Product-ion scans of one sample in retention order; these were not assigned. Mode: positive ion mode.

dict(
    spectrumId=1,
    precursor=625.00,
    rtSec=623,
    mz_array=[254.285, 294.316, 385.292, 455.240, 186.186, 255.288, 295.319, 340.394, 328.300, 296.237],
    intensity_array=[100, 82, 28, 24, 20, 18, 17, 17, 16, 16]
)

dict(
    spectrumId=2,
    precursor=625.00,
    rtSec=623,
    mz_array=[254.285, 294.316, 455.240, 186.185, 385.293, 429.318, 296.237, 328.300, 340.394, 438.287],
    intensity_array=[100, 56, 50, 38, 36, 30, 22, 21, 20, 19]
)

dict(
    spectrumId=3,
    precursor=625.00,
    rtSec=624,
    mz_array=[254.285, 455.241, 429.319, 186.186, 385.292, 294.316, 296.238, 328.299, 279.094, 438.286],
    intensity_array=[100, 85, 71, 70, 54, 47, 37, 35, 29, 29]
)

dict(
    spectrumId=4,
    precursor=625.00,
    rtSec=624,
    mz_array=[455.240, 429.318, 186.186, 385.292, 254.284, 328.299, 296.237, 438.287, 279.094, 311.247],
    intensity_array=[100, 96, 71, 61, 59, 36, 35, 31, 31, 28]
)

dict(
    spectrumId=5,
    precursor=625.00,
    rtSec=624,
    mz_array=[429.319, 455.240, 385.292, 186.185, 328.301, 296.237, 438.287, 201.047, 279.095, 311.249],
    intensity_array=[100, 89, 52, 49, 33, 32, 31, 29, 29, 26]
)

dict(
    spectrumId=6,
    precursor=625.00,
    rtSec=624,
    mz_array=[429.318, 455.240, 385.293, 328.300, 186.185, 296.237, 311.248, 473.345, 279.094, 438.287],
    intensity_array=[100, 68, 51, 34, 33, 30, 29, 29, 28, 27]
)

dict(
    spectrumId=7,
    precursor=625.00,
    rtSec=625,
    mz_array=[429.318, 385.293, 455.240, 473.344, 328.300, 311.246, 296.238, 438.288, 279.094, 98.962],
    intensity_array=[100, 53, 46, 41, 31, 29, 29, 26, 25, 25]
)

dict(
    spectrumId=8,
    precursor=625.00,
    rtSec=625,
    mz_array=[429.319, 473.345, 385.292, 328.300, 455.241, 296.237, 278.191, 279.094, 311.251, 284.238],
    intensity_array=[100, 59, 49, 31, 30, 29, 26, 24, 23, 23]
)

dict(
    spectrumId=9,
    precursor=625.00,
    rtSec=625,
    mz_array=[429.318, 473.344, 385.292, 396.286, 296.237, 328.299, 279.095, 284.238, 278.190, 310.252],
    intensity_array=[100, 72, 43, 38, 34, 30, 27, 25, 25, 25]
)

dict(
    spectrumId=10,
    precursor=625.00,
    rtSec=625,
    mz_array=[429.319, 473.345, 396.287, 294.316, 385.293, 296.238, 328.300, 517.372, 278.191, 298.253],
    intensity_array=[100, 82, 62, 46, 39, 31, 30, 26, 25, 24]
)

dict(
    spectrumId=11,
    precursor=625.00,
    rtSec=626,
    mz_array=[429.319, 396.287, 294.316, 473.345, 517.371, 385.292, 296.237, 309.208, 328.301, 201.047],
    intensity_array=[100, 84, 78, 74, 34, 30, 29, 28, 26, 24]
)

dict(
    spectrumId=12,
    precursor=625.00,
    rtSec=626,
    mz_array=[294.316, 429.318, 396.287, 473.345, 517.370, 455.241, 309.205, 328.301, 296.237, 395.184],
    intensity_array=[100, 90, 87, 72, 40, 29, 29, 27, 27, 25]
)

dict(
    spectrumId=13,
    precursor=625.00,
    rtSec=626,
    mz_array=[294.316, 429.319, 396.287, 473.344, 517.371, 455.240, 425.215, 297.240, 309.207, 296.238],
    intensity_array=[100, 80, 76, 66, 42, 39, 34, 29, 27, 24]
)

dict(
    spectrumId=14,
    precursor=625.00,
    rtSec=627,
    mz_array=[294.316, 429.319, 425.215, 473.345, 396.287, 455.241, 517.370, 297.240, 561.397, 395.185],
    intensity_array=[100, 89, 88, 80, 70, 64, 50, 37, 32, 27]
)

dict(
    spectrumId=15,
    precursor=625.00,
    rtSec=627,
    mz_array=[425.215, 429.319, 455.241, 473.345, 294.316, 517.372, 396.288, 297.240, 365.194, 561.398],
    intensity_array=[100, 49, 47, 47, 42, 32, 30, 24, 24, 23]
)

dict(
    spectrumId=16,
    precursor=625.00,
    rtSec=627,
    mz_array=[425.215, 455.240, 473.345, 429.318, 365.193, 426.218, 517.371, 294.315, 561.397, 297.240],
    intensity_array=[100, 32, 28, 25, 21, 19, 17, 16, 13, 12]
)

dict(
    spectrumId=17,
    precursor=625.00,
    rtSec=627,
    mz_array=[425.215, 455.241, 365.193, 426.218, 473.345, 429.319, 517.372, 561.398, 297.240, 395.184],
    intensity_array=[100, 26, 22, 21, 20, 15, 13, 9, 7, 6]
)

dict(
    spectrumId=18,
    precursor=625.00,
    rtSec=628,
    mz_array=[425.215, 455.240, 365.193, 426.218, 473.345, 517.371, 429.319, 561.398, 456.243, 605.424],
    intensity_array=[100, 23, 22, 20, 13, 10, 9, 7, 5, 5]
)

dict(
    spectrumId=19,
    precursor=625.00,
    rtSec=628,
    mz_array=[425.215, 455.240, 365.194, 426.218, 473.345, 517.371, 429.318, 561.397, 456.244, 279.094],
    intensity_array=[100, 24, 22, 20, 11, 9, 7, 6, 5, 5]
)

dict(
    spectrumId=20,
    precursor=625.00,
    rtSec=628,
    mz_array=[425.215, 455.241, 365.194, 426.218, 473.344, 517.371, 456.244, 429.319, 561.397, 281.136],
    intensity_array=[100, 27, 23, 20, 10, 8, 6, 6, 6, 5]
)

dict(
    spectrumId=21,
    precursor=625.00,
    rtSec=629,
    mz_array=[425.215, 455.240, 365.193, 426.218, 517.371, 473.345, 456.244, 341.267, 561.397, 429.318],
    intensity_array=[100, 35, 22, 20, 10, 10, 9, 8, 7, 6]
)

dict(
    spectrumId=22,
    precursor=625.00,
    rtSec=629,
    mz_array=[425.215, 455.240, 365.194, 426.218, 341.267, 456.244, 517.371, 473.345, 561.398, 296.238],
    intensity_array=[100, 52, 22, 20, 16, 13, 12, 11, 10, 7]
)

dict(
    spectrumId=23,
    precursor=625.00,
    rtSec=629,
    mz_array=[425.215, 455.240, 341.267, 456.244, 365.194, 426.218, 517.371, 561.397, 473.344, 296.238],
    intensity_array=[100, 85, 33, 22, 21, 20, 17, 16, 15, 11]
)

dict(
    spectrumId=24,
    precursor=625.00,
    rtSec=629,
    mz_array=[455.241, 425.215, 341.267, 456.244, 517.371, 561.397, 473.344, 365.193, 296.237, 605.423],
    intensity_array=[100, 71, 48, 26, 18, 18, 15, 15, 14, 14]
)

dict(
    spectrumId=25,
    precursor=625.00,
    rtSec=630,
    mz_array=[455.241, 341.267, 425.216, 456.244, 517.371, 561.397, 473.346, 605.424, 296.238, 376.319],
    intensity_array=[100, 55, 34, 24, 18, 17, 16, 15, 15, 13]
)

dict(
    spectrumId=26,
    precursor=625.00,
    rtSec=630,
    mz_array=[455.241, 341.267, 456.245, 376.318, 561.397, 425.214, 296.238, 517.371, 605.423, 429.319],
    intensity_array=[100, 61, 26, 21, 19, 18, 17, 17, 17, 17]
)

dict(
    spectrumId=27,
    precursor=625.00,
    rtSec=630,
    mz_array=[455.241, 341.267, 376.319, 456.244, 511.400, 385.293, 296.237, 561.398, 429.320, 605.424],
    intensity_array=[100, 62, 34, 26, 22, 22, 22, 21, 20, 19]
)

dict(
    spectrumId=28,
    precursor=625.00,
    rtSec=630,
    mz_array=[455.241, 376.319, 511.400, 341.267, 385.293, 429.319, 296.238, 298.253, 456.245, 328.300],
    intensity_array=[100, 60, 56, 55, 46, 29, 24, 24, 23, 23]
)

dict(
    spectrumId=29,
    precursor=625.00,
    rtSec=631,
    mz_array=[511.400, 455.240, 376.319, 385.293, 341.267, 429.317, 298.253, 512.404, 296.239, 346.312],
    intensity_array=[100, 99, 91, 90, 43, 37, 35, 31, 31, 30]
)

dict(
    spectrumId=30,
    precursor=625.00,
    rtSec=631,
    mz_array=[385.293, 511.400, 376.319, 455.240, 346.311, 429.318, 240.269, 512.403, 531.259, 298.252],
    intensity_array=[100, 96, 83, 63, 44, 32, 28, 26, 24, 24]
)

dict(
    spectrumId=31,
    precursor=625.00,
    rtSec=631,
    mz_array=[385.292, 511.400, 376.318, 346.310, 455.240, 429.319, 240.269, 531.258, 512.403, 296.238],
    intensity_array=[100, 76, 69, 42, 42, 30, 25, 21, 20, 20]
)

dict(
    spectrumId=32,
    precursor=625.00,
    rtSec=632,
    mz_array=[385.292, 511.400, 376.318, 346.311, 455.240, 429.318, 386.296, 240.269, 531.258, 298.253],
    intensity_array=[100, 62, 57, 38, 36, 34, 20, 20, 19, 19]
)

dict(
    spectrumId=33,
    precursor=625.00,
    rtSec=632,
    mz_array=[385.293, 511.401, 429.319, 376.319, 455.241, 346.312, 531.258, 386.296, 298.252, 240.269],
    intensity_array=[100, 49, 48, 46, 34, 29, 21, 19, 17, 16]
)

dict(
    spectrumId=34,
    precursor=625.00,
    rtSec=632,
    mz_array=[385.293, 429.319, 455.241, 376.318, 511.400, 531.258, 296.238, 320.332, 346.311, 298.251],
    intensity_array=[100, 78, 38, 35, 35, 24, 20, 20, 19, 18]
)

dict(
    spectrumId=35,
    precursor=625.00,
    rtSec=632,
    mz_array=[429.319, 385.293, 320.331, 455.240, 531.258, 376.319, 430.322, 296.238, 268.207, 297.239],
    intensity_array=[100, 76, 36, 36, 26, 22, 20, 19, 19, 19]
)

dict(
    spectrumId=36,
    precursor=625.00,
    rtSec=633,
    mz_array=[429.319, 385.292, 320.331, 455.240, 268.206, 430.323, 473.344, 531.259, 296.237, 355.282],
    intensity_array=[100, 41, 40, 26, 21, 21, 21, 20, 16, 15]
)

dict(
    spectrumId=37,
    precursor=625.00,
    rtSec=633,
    mz_array=[429.318, 320.331, 473.344, 268.206, 385.292, 455.240, 430.322, 531.259, 296.238, 297.240],
    intensity_array=[100, 41, 28, 27, 24, 22, 21, 17, 14, 14]
)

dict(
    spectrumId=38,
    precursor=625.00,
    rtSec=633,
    mz_array=[429.319, 473.344, 320.331, 268.206, 430.322, 455.240, 531.258, 296.237, 182.097, 297.240],
    intensity_array=[100, 40, 35, 30, 21, 21, 16, 15, 15, 14]
)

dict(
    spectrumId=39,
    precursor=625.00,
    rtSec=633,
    mz_array=[429.319, 473.345, 268.207, 320.332, 430.322, 455.241, 531.257, 296.237, 182.097, 474.349],
    intensity_array=[100, 59, 34, 28, 22, 21, 17, 15, 15, 15]
)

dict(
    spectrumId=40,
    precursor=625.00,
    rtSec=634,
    mz_array=[429.319, 473.345, 268.207, 517.371, 455.242, 320.332, 474.349, 531.259, 430.322, 296.238],
    intensity_array=[100, 93, 40, 29, 29, 22, 22, 22, 21, 18]
)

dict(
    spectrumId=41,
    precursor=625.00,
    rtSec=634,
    mz_array=[473.345, 429.319, 517.371, 455.241, 268.207, 474.349, 531.259, 296.237, 561.398, 430.322],
    intensity_array=[100, 71, 44, 30, 29, 23, 19, 16, 15, 14]
)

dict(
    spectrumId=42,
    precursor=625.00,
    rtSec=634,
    mz_array=[473.344, 517.371, 429.319, 455.241, 561.397, 474.348, 268.206, 296.237, 531.258, 518.374],
    intensity_array=[100, 58, 46, 29, 24, 23, 19, 17, 16, 14]
)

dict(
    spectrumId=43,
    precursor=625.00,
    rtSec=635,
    mz_array=[473.345, 517.371, 561.397, 429.319, 455.241, 474.348, 518.375, 605.424, 296.237, 355.282],
    intensity_array=[100, 81, 40, 35, 33, 24, 20, 19, 17, 16]
)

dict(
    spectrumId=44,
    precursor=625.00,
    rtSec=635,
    mz_array=[517.371, 473.344, 561.398, 455.241, 605.424, 429.318, 518.375, 474.349, 355.283, 296.238],
    intensity_array=[100, 89, 63, 35, 32, 25, 25, 20, 18, 18]
)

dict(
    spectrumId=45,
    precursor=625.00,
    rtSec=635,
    mz_array=[517.371, 561.397, 473.344, 605.424, 455.240, 518.375, 562.400, 355.283, 429.319, 296.237],
    intensity_array=[100, 77, 61, 45, 29, 22, 22, 18, 17, 17]
)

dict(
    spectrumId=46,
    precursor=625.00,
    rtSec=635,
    mz_array=[561.396, 517.370, 605.422, 308.331, 473.344, 455.240, 562.400, 518.375, 256.264, 606.426],
    intensity_array=[100, 95, 69, 63, 43, 31, 28, 23, 22, 20]
)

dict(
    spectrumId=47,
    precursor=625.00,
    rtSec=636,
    mz_array=[308.332, 561.397, 605.424, 517.371, 309.335, 472.451, 455.241, 562.400, 473.344, 606.427],
    intensity_array=[100, 59, 47, 43, 21, 18, 17, 15, 15, 13]
)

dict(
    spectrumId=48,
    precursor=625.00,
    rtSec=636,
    mz_array=[308.331, 561.397, 605.423, 309.335, 472.452, 517.371, 226.253, 455.241, 606.426, 562.400],
    intensity_array=[100, 25, 25, 21, 19, 14, 8, 8, 8, 7]
)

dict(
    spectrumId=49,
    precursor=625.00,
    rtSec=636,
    mz_array=[308.331, 309.335, 472.452, 605.423, 561.398, 226.253, 476.314, 473.456, 517.372, 455.240],
    intensity_array=[100, 22, 19, 16, 13, 8, 8, 6, 6, 6]
)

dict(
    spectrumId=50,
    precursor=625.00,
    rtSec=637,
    mz_array=[308.331, 309.335, 472.451, 605.423, 476.313, 226.253, 561.397, 473.454, 322.347, 455.240],
    intensity_array=[100, 22, 18, 12, 11, 9, 8, 6, 5, 5]
)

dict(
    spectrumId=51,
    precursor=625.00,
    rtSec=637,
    mz_array=[308.332, 309.335, 472.452, 476.313, 605.423, 226.253, 268.301, 473.456, 322.348, 467.374],
    intensity_array=[100, 22, 20, 15, 9, 9, 8, 7, 6, 5]
)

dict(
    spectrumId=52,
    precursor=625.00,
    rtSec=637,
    mz_array=[308.331, 476.313, 268.300, 472.451, 309.335, 467.372, 477.317, 605.423, 226.254, 322.347],
    intensity_array=[100, 25, 24, 20, 20, 10, 8, 8, 8, 8]
)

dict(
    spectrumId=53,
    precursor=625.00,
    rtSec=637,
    mz_array=[308.331, 268.300, 476.313, 309.335, 472.452, 467.373, 477.316, 322.347, 269.303, 278.191],
    intensity_array=[100, 67, 40, 20, 20, 17, 13, 11, 11, 10]
)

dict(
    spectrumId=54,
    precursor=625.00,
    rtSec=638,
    mz_array=[268.300, 308.332, 476.314, 467.373, 269.304, 472.453, 441.284, 309.335, 279.094, 292.264],
    intensity_array=[100, 72, 43, 21, 17, 14, 13, 13, 13, 13]
)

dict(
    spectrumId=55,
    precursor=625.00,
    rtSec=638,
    mz_array=[268.300, 308.331, 476.314, 467.372, 269.304, 441.283, 201.047, 279.094, 292.264, 98.962],
    intensity_array=[100, 41, 33, 21, 19, 17, 13, 13, 13, 12]
)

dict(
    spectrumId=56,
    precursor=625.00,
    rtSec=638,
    mz_array=[268.300, 476.314, 308.331, 467.373, 441.282, 269.304, 279.094, 201.048, 342.316, 248.145],
    intensity_array=[100, 26, 26, 21, 21, 18, 17, 16, 16, 15]
)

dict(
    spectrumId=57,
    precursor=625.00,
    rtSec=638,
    mz_array=[268.301, 248.145, 441.282, 304.265, 201.047, 279.095, 476.314, 292.263, 342.317, 308.331],
    intensity_array=[100, 25, 22, 22, 21, 21, 21, 21, 21, 21]
)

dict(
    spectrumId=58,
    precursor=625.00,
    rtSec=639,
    mz_array=[268.300, 248.144, 279.095, 201.047, 292.264, 304.264, 98.962, 342.315, 296.237, 311.253],
    intensity_array=[100, 47, 45, 39, 37, 36, 36, 35, 32, 30]
)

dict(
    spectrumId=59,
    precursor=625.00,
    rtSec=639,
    mz_array=[268.301, 279.095, 201.047, 304.264, 248.144, 296.238, 292.265, 342.316, 311.251, 98.962],
    intensity_array=[100, 82, 82, 75, 72, 66, 64, 62, 61, 59]
)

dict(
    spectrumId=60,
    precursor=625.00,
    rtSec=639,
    mz_array=[279.094, 292.264, 304.263, 311.252, 201.047, 342.316, 98.962, 248.144, 296.238, 575.283],
    intensity_array=[100, 94, 92, 89, 88, 85, 84, 80, 78, 78]
)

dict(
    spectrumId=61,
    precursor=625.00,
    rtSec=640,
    mz_array=[279.094, 311.252, 575.284, 201.047, 292.264, 98.962, 304.263, 296.237, 342.315, 310.254],
    intensity_array=[100, 100, 98, 95, 91, 86, 85, 77, 75, 74]
)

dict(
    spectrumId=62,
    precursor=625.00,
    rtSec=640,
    mz_array=[575.284, 201.047, 279.094, 292.265, 311.253, 342.315, 304.264, 98.962, 355.282, 296.238],
    intensity_array=[100, 77, 75, 73, 71, 70, 68, 67, 65, 59]
)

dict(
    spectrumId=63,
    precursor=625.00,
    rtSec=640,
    mz_array=[575.285, 279.095, 355.283, 342.316, 304.264, 311.252, 292.264, 98.962, 296.238, 201.047],
    intensity_array=[100, 63, 62, 61, 59, 59, 56, 53, 52, 51]
)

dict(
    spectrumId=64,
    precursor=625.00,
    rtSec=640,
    mz_array=[575.284, 355.283, 201.046, 279.095, 311.252, 304.263, 342.316, 292.264, 98.962, 298.254],
    intensity_array=[100, 63, 54, 53, 49, 49, 47, 46, 46, 44]
)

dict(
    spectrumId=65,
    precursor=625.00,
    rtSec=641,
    mz_array=[575.283, 355.282, 441.265, 279.095, 304.264, 311.253, 342.316, 298.253, 201.047, 292.264],
    intensity_array=[100, 72, 62, 56, 51, 49, 48, 47, 45, 45]
)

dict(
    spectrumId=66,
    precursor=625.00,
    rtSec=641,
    mz_array=[575.284, 441.265, 355.283, 304.264, 279.095, 298.253, 98.962, 201.047, 311.252, 292.264],
    intensity_array=[100, 89, 83, 46, 45, 44, 44, 44, 43, 42]
)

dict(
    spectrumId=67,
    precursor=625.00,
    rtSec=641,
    mz_array=[441.265, 575.283, 355.283, 279.094, 298.253, 292.263, 342.315, 201.047, 304.262, 98.962],
    intensity_array=[100, 89, 86, 45, 42, 39, 39, 38, 38, 37]
)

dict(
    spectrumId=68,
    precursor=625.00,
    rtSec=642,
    mz_array=[441.265, 575.284, 355.283, 279.095, 298.253, 201.047, 342.316, 304.264, 311.252, 296.238],
    intensity_array=[100, 85, 80, 41, 38, 36, 35, 34, 32, 31]
)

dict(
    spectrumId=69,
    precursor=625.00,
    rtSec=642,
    mz_array=[441.265, 575.283, 355.283, 279.095, 201.047, 298.252, 304.264, 292.264, 98.962, 342.316],
    intensity_array=[100, 93, 88, 46, 39, 38, 37, 36, 34, 32]
)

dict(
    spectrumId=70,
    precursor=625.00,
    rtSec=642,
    mz_array=[355.283, 575.284, 441.265, 279.094, 298.253, 304.264, 98.962, 292.264, 310.253, 311.252],
    intensity_array=[100, 99, 89, 40, 40, 40, 37, 37, 36, 34]
)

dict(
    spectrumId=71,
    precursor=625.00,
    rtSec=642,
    mz_array=[575.284, 355.282, 441.265, 201.047, 279.095, 98.962, 342.316, 304.264, 292.264, 298.254],
    intensity_array=[100, 91, 58, 37, 36, 35, 35, 35, 35, 34]
)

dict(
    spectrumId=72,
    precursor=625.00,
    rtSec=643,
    mz_array=[575.284, 355.282, 279.095, 201.047, 441.265, 399.309, 292.265, 310.254, 304.264, 342.317],
    intensity_array=[100, 87, 45, 42, 38, 37, 37, 37, 36, 36]
)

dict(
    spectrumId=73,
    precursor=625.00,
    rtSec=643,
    mz_array=[575.284, 355.283, 399.309, 374.303, 279.095, 304.264, 342.316, 201.047, 310.254, 473.343],
    intensity_array=[100, 89, 47, 44, 39, 38, 37, 37, 37, 36]
)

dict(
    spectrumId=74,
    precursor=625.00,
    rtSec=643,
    mz_array=[575.284, 355.283, 334.348, 399.308, 374.303, 292.264, 279.094, 310.253, 98.962, 342.316],
    intensity_array=[100, 88, 70, 56, 51, 38, 38, 36, 36, 36]
)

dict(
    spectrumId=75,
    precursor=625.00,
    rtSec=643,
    mz_array=[334.347, 575.284, 355.282, 399.309, 374.304, 279.094, 342.316, 310.254, 201.047, 292.264],
    intensity_array=[100, 95, 81, 62, 49, 40, 38, 37, 36, 35]
)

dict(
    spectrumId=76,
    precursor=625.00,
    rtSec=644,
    mz_array=[334.347, 575.284, 355.282, 399.308, 374.303, 279.094, 201.047, 342.316, 304.264, 292.263],
    intensity_array=[100, 82, 73, 57, 45, 36, 35, 35, 32, 30]
)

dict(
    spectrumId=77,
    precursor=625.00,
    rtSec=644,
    mz_array=[334.347, 575.284, 355.282, 399.308, 374.304, 342.315, 304.264, 98.962, 279.095, 282.222],
    intensity_array=[100, 87, 78, 62, 50, 36, 36, 35, 34, 34]
)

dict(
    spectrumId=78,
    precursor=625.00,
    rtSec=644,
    mz_array=[334.347, 575.283, 355.283, 374.302, 399.307, 443.335, 342.315, 201.047, 279.093, 282.222],
    intensity_array=[100, 99, 96, 81, 74, 51, 49, 48, 46, 44]
)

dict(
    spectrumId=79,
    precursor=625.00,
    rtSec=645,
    mz_array=[374.303, 355.283, 575.284, 399.308, 334.347, 443.335, 342.316, 279.095, 467.309, 304.264],
    intensity_array=[100, 81, 74, 66, 62, 52, 51, 45, 43, 42]
)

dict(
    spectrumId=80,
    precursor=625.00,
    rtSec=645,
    mz_array=[374.303, 399.308, 355.284, 575.283, 613.516, 443.335, 467.309, 342.316, 279.094, 201.047],
    intensity_array=[100, 51, 48, 42, 41, 40, 34, 32, 32, 30]
)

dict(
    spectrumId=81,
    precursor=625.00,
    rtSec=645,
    mz_array=[374.303, 613.516, 399.308, 443.333, 355.284, 467.308, 575.283, 342.315, 201.047, 304.263],
    intensity_array=[100, 47, 38, 31, 29, 27, 26, 23, 23, 23]
)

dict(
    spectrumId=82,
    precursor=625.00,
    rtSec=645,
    mz_array=[374.303, 613.515, 399.309, 443.334, 467.308, 342.317, 355.284, 201.047, 279.094, 375.307],
    intensity_array=[100, 62, 34, 28, 27, 24, 23, 22, 22, 21]
)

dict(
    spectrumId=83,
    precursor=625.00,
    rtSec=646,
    mz_array=[374.303, 613.515, 467.309, 614.518, 443.334, 399.307, 342.315, 375.306, 201.047, 279.094],
    intensity_array=[100, 76, 29, 27, 26, 26, 23, 22, 22, 21]
)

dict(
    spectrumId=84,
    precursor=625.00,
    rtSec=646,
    mz_array=[374.303, 613.515, 467.307, 614.518, 443.334, 399.308, 342.316, 375.305, 279.094, 201.047],
    intensity_array=[100, 81, 34, 30, 26, 26, 24, 22, 22, 22]
)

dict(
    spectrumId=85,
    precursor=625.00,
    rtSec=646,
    mz_array=[374.303, 613.516, 467.309, 443.334, 279.094, 342.316, 399.308, 201.048, 614.519, 98.962],
    intensity_array=[100, 67, 39, 29, 25, 24, 23, 23, 23, 22]
)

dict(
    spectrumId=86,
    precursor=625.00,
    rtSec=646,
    mz_array=[374.303, 613.514, 467.308, 519.305, 443.335, 342.315, 201.047, 399.308, 279.094, 98.962],
    intensity_array=[100, 54, 41, 31, 29, 28, 27, 25, 24, 23]
)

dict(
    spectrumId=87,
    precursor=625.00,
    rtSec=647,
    mz_array=[374.303, 467.308, 519.306, 613.516, 443.334, 342.316, 429.261, 201.047, 279.095, 304.264],
    intensity_array=[100, 52, 44, 36, 34, 31, 30, 29, 29, 26]
)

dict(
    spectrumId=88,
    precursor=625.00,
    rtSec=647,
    mz_array=[374.304, 467.308, 519.307, 429.261, 342.315, 279.094, 619.312, 443.334, 282.223, 201.047],
    intensity_array=[100, 72, 67, 63, 44, 44, 43, 40, 37, 36]
)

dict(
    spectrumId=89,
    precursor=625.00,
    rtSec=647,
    mz_array=[429.261, 374.303, 467.308, 519.306, 619.311, 201.047, 279.094, 342.316, 443.334, 282.222],
    intensity_array=[100, 86, 75, 69, 64, 49, 47, 47, 40, 40]
)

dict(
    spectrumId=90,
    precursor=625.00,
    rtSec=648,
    mz_array=[429.261, 619.311, 467.308, 519.307, 279.095, 342.315, 385.177, 201.047, 374.303, 322.347],
    intensity_array=[100, 76, 65, 52, 48, 45, 44, 43, 42, 38]
)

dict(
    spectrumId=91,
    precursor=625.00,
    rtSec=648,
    mz_array=[429.261, 619.310, 467.307, 385.178, 279.095, 201.048, 342.316, 330.316, 98.961, 310.347],
    intensity_array=[100, 69, 58, 48, 40, 38, 34, 34, 31, 31]
)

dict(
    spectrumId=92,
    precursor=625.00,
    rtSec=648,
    mz_array=[429.261, 619.310, 467.307, 385.178, 310.347, 342.316, 256.264, 330.315, 279.094, 201.047],
    intensity_array=[100, 95, 62, 61, 52, 43, 38, 38, 37, 36]
)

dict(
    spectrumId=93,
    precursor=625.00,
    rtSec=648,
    mz_array=[619.310, 256.264, 429.262, 385.178, 467.307, 310.347, 279.093, 330.316, 342.315, 201.047],
    intensity_array=[100, 99, 73, 68, 56, 54, 39, 39, 39, 35]
)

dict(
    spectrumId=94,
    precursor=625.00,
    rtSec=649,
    mz_array=[256.264, 619.310, 385.179, 467.308, 330.316, 429.262, 310.348, 279.095, 257.267, 342.315],
    intensity_array=[100, 48, 37, 24, 20, 19, 18, 16, 16, 15]
)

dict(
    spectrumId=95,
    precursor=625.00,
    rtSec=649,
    mz_array=[256.264, 619.310, 322.347, 385.178, 257.267, 467.308, 330.316, 342.316, 279.094, 201.047],
    intensity_array=[100, 29, 28, 23, 18, 12, 10, 9, 8, 8]
)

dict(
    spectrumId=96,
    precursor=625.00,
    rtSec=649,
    mz_array=[256.264, 322.347, 619.309, 257.267, 385.178, 323.351, 486.467, 368.425, 467.307, 353.172],
    intensity_array=[100, 60, 19, 18, 16, 14, 13, 7, 7, 6]
)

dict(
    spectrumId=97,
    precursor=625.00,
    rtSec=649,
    mz_array=[322.347, 256.264, 323.350, 368.426, 486.467, 257.267, 619.310, 385.178, 240.269, 487.471],
    intensity_array=[100, 93, 24, 22, 22, 16, 13, 13, 8, 7]
)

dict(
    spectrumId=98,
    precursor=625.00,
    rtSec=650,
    mz_array=[322.347, 256.264, 368.425, 323.350, 486.467, 257.267, 369.429, 385.179, 619.310, 240.269],
    intensity_array=[100, 68, 39, 24, 23, 12, 10, 9, 9, 8]
)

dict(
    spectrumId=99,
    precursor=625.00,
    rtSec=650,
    mz_array=[322.347, 368.425, 256.264, 323.350, 486.467, 369.429, 257.267, 240.269, 385.178, 487.471],
    intensity_array=[100, 65, 57, 24, 23, 17, 10, 8, 8, 8]
)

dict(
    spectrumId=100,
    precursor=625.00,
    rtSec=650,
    mz_array=[322.347, 368.425, 256.264, 369.429, 323.350, 486.467, 385.178, 257.267, 240.269, 487.471],
    intensity_array=[100, 100, 50, 27, 23, 23, 8, 8, 8, 8]
)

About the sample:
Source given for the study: cover crops
Setting: hydroponic
Material: root exudate
Method: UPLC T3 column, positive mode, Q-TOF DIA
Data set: CoverCrop RootExudates LCMS/MS DIA
